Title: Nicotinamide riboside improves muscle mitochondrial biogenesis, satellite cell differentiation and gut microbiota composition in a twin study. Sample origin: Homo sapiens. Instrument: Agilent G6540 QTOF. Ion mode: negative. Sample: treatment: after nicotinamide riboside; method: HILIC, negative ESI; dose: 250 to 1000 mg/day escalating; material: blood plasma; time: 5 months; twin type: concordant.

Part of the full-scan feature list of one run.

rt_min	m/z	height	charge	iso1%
7.89	264.992	1.4e3	-	-
7.92	194.928	2.4e4	-	-
7.92	96.960	7.0e3	-	-
7.92	216.910	2.4e3	-	-
7.92	196.924	2.2e3	-	-
7.95	368.991	1.3e3	-	-
8.10	304.915	2.8e3	-	-
8.11	434.872	1.6e3	-	-
8.11	538.831	1.3e3	-	-
8.13	174.956	3.2e3	-	-
8.33	358.997	1.4e3	-	-
8.51	162.983	1.5e3	-	-
8.98	264.993	1.3e3	-	-
10.00	244.986	1.3e3	-	-
10.06	326.989	1.3e3	-	-
10.60	180.974	1.3e3	-	-
10.71	944.943	1.8e3	1	32
10.76	994.941	2.0e3	-	-
10.83	350.990	1.3e3	-	-
10.85	373.006	1.3e3	-	-
10.89	408.997	1.3e3	-	-
10.94	697.000	1.3e3	-	-
10.96	296.997	1.6e3	-	-
10.98	468.999	1.3e3	-	-
10.98	378.997	1.3e3	-	-
10.99	500.997	1.4e3	-	-
11.02	505.003	1.3e3	-	-
11.04	550.997	1.3e3	-	-
11.05	382.998	1.6e3	-	-
11.05	452.993	1.5e3	-	-
11.06	396.995	1.5e3	-	-
11.08	500.991	1.5e3	-	-
11.09	418.994	1.4e3	-	-
11.09	508.993	1.3e3	-	-
11.10	618.996	1.6e3	-	-
11.10	512.997	1.5e3	-	-
11.11	531.001	1.3e3	-	-
11.12	537.004	1.6e3	-	-
11.12	695.001	1.4e3	-	-
11.12	558.998	1.3e3	-	-
11.13	344.985	1.6e3	-	-
11.13	370.997	1.4e3	-	-
11.13	422.993	1.4e3	-	-
11.13	578.997	1.3e3	-	-
11.13	641.000	1.3e3	-	-
11.15	350.993	1.7e3	-	-
11.15	338.997	1.5e3	-	-
11.15	392.990	1.5e3	-	-
11.15	594.997	1.3e3	-	-
11.15	400.995	1.3e3	-	-
11.15	438.992	1.3e3	-	-
11.16	414.998	1.5e3	-	-
11.16	356.996	1.5e3	-	-
11.16	555.000	1.4e3	-	-
11.17	244.988	2.1e3	-	-
11.17	492.997	1.5e3	-	-
11.17	444.996	1.4e3	-	-
11.17	454.995	1.4e3	-	-
11.18	622.999	1.3e3	-	-
11.18	611.003	1.3e3	-	-
11.19	513.003	1.3e3	-	-
11.19	532.997	1.3e3	-	-
11.20	600.999	1.3e3	-	-
11.20	663.001	1.3e3	-	-
11.22	259.000	1.5e3	-	-
11.23	506.994	1.4e3	-	-
11.24	410.992	1.5e3	-	-
11.25	294.986	1.7e3	-	-
11.25	308.995	1.7e3	-	-
11.25	482.996	1.4e3	-	-
11.26	376.991	1.8e3	-	-
11.26	466.997	1.3e3	-	-
11.27	432.997	1.7e3	-	-
11.27	468.995	1.6e3	-	-
11.27	440.996	1.6e3	-	-
11.27	356.992	1.4e3	-	-
11.27	681.002	1.3e3	-	-
11.29	485.001	1.5e3	-	-
11.29	528.997	1.3e3	-	-
11.29	388.995	1.3e3	-	-
11.31	511.000	1.6e3	-	-
11.31	458.994	1.4e3	-	-
11.32	268.987	1.8e3	-	-
11.32	362.990	1.4e3	-	-
11.32	346.995	1.3e3	-	-
11.34	632.994	1.4e3	-	-
11.34	597.000	1.4e3	-	-
11.34	434.996	1.4e3	-	-
11.34	516.998	1.4e3	-	-
11.34	436.991	1.3e3	-	-
11.35	488.995	1.5e3	-	-
11.35	442.994	1.4e3	-	-
11.35	638.999	1.3e3	-	-
11.36	605.000	1.4e3	-	-
11.36	382.995	1.3e3	-	-
11.36	505.001	1.3e3	-	-
11.36	416.998	1.3e3	-	-
11.37	500.996	1.3e3	-	-
11.37	572.998	1.3e3	-	-
11.37	579.002	1.3e3	-	-
11.38	340.999	1.6e3	-	-
11.38	390.998	1.5e3	-	-
11.38	590.996	1.4e3	-	-
11.39	394.990	1.6e3	-	-
11.39	438.996	1.4e3	-	-
11.39	524.998	1.3e3	-	-
11.40	428.995	1.4e3	-	-
11.40	468.990	1.3e3	-	-
11.41	318.987	1.6e3	-	-
11.41	538.995	1.6e3	-	-
11.41	560.998	1.5e3	-	-
11.41	386.992	1.5e3	-	-
11.41	582.997	1.3e3	-	-
11.42	408.994	1.8e3	-	-
11.42	372.995	1.4e3	-	-
11.42	456.995	1.4e3	-	-
11.42	368.988	1.4e3	-	-
11.43	587.000	1.3e3	-	-
11.45	486.998	1.4e3	-	-
11.45	350.990	1.3e3	-	-
11.45	402.998	1.3e3	-	-
11.46	506.995	1.4e3	-	-
11.46	334.993	1.3e3	-	-
11.47	504.993	1.4e3	-	-
11.48	250.994	1.6e3	-	-
11.48	342.989	1.5e3	-	-
11.48	448.996	1.4e3	-	-
11.49	422.998	1.4e3	-	-
11.49	306.998	1.3e3	-	-
11.50	539.000	1.3e3	-	-
11.51	418.994	1.6e3	-	-
11.51	226.994	1.5e3	-	-
11.53	621.000	1.3e3	-	-
11.54	230.988	1.4e3	-	-
11.54	434.997	1.3e3	-	-
11.54	322.994	1.3e3	-	-
11.55	368.991	1.4e3	-	-
11.56	396.992	1.6e3	-	-
11.56	452.995	1.4e3	-	-
11.56	338.996	1.4e3	-	-
11.56	426.991	1.3e3	-	-
11.58	470.996	1.3e3	-	-
11.59	550.998	1.4e3	-	-
11.59	514.998	1.4e3	-	-
11.60	344.988	1.6e3	-	-
11.60	294.986	1.5e3	-	-
11.60	352.990	1.4e3	-	-
11.60	418.997	1.4e3	-	-
11.61	472.998	1.5e3	-	-
11.61	414.996	1.3e3	-	-
11.63	610.999	1.4e3	-	-
11.63	540.996	1.4e3	-	-
11.64	432.996	1.5e3	-	-
11.65	490.995	1.5e3	-	-
11.65	598.995	1.5e3	-	-
11.66	488.995	1.6e3	-	-
11.66	354.990	1.3e3	-	-
11.67	422.995	1.5e3	-	-
11.68	444.991	1.3e3	-	-
11.69	458.992	1.6e3	-	-
11.69	338.994	1.4e3	-	-
11.70	531.002	1.3e3	-	-
11.71	522.997	1.3e3	-	-
11.72	372.996	1.6e3	-	-
11.72	482.997	1.4e3	-	-
11.73	567.000	1.5e3	-	-
11.74	490.995	1.5e3	-	-
11.74	318.986	1.4e3	-	-
11.75	416.999	1.4e3	-	-
11.75	256.988	1.3e3	-	-
11.75	342.992	1.3e3	-	-
11.76	570.998	1.4e3	-	-
11.77	592.996	1.3e3	-	-
11.79	294.988	1.4e3	-	-
11.79	388.994	1.4e3	-	-
11.79	551.005	1.4e3	-	-
11.80	314.992	1.7e3	-	-
11.80	520.998	1.3e3	-	-
11.81	480.997	1.5e3	-	-
11.81	570.991	1.3e3	-	-
11.81	502.997	1.3e3	-	-
11.83	394.993	1.5e3	-	-
11.85	370.997	1.3e3	-	-
11.86	350.992	1.7e3	-	-
11.86	352.992	1.4e3	-	-
11.87	376.990	2.1e3	-	-
11.87	611.005	1.3e3	-	-
11.87	603.000	1.3e3	-	-
11.91	424.990	1.5e3	-	-
11.91	444.994	1.3e3	-	-
11.91	336.990	1.3e3	-	-
11.92	218.989	1.8e3	-	-
11.92	524.996	1.3e3	-	-
11.92	534.997	1.3e3	-	-
11.92	512.999	1.3e3	-	-
11.93	532.996	1.4e3	-	-
11.93	332.997	1.4e3	-	-
11.94	434.996	1.7e3	-	-
11.95	390.998	1.6e3	-	-
11.95	366.990	1.3e3	-	-
11.96	399.003	1.3e3	-	-
11.96	414.996	1.3e3	-	-
11.98	386.995	1.5e3	-	-
11.98	570.998	1.4e3	-	-
11.98	360.990	1.3e3	-	-
11.98	438.999	1.3e3	-	-
11.99	614.999	1.5e3	-	-
11.99	394.992	1.5e3	-	-
11.99	372.996	1.4e3	-	-
11.99	418.995	1.4e3	-	-
12.00	633.000	1.3e3	-	-
12.00	604.999	1.3e3	-	-
12.01	468.995	1.3e3	-	-
12.02	456.994	1.7e3	-	-
12.02	392.991	1.3e3	-	-
12.03	318.988	1.6e3	-	-
12.03	340.998	1.6e3	-	-
12.04	420.997	1.5e3	-	-
12.04	376.994	1.3e3	-	-
12.05	454.999	1.5e3	-	-
12.05	490.993	1.4e3	-	-
12.07	472.995	1.4e3	-	-
12.07	380.996	1.3e3	-	-
12.07	344.988	1.3e3	-	-
12.08	522.998	1.5e3	-	-
12.09	587.002	1.4e3	-	-
12.10	324.994	1.8e3	-	-
12.10	546.994	1.5e3	-	-
12.10	540.994	1.4e3	-	-
12.12	400.993	1.6e3	-	-
12.12	416.997	1.4e3	-	-
12.14	368.992	1.3e3	-	-
12.16	368.986	1.6e3	-	-
12.16	535.001	1.4e3	-	-
12.16	482.993	1.3e3	-	-
12.16	593.000	1.3e3	-	-
12.19	492.996	1.4e3	-	-
12.20	422.999	1.6e3	-	-
12.21	384.995	1.7e3	-	-
12.21	356.998	1.7e3	-	-
12.21	391.000	1.7e3	-	-
12.21	470.997	1.3e3	-	-
12.21	446.991	1.3e3	-	-
12.21	498.993	1.3e3	-	-
12.22	340.999	1.5e3	-	-
12.22	250.995	1.5e3	-	-
12.22	454.999	1.5e3	-	-
12.22	584.998	1.3e3	-	-
12.25	472.999	1.7e3	-	-
12.25	344.985	1.3e3	-	-
12.26	528.995	1.3e3	-	-
12.28	226.995	1.3e3	-	-
12.30	294.985	1.6e3	-	-
12.31	322.996	1.4e3	-	-
12.33	430.997	1.5e3	-	-
12.33	566.999	1.3e3	-	-
12.33	585.004	1.3e3	-	-
12.36	734.999	1.3e3	-	-
12.38	334.993	1.3e3	-	-
12.43	250.993	1.4e3	-	-
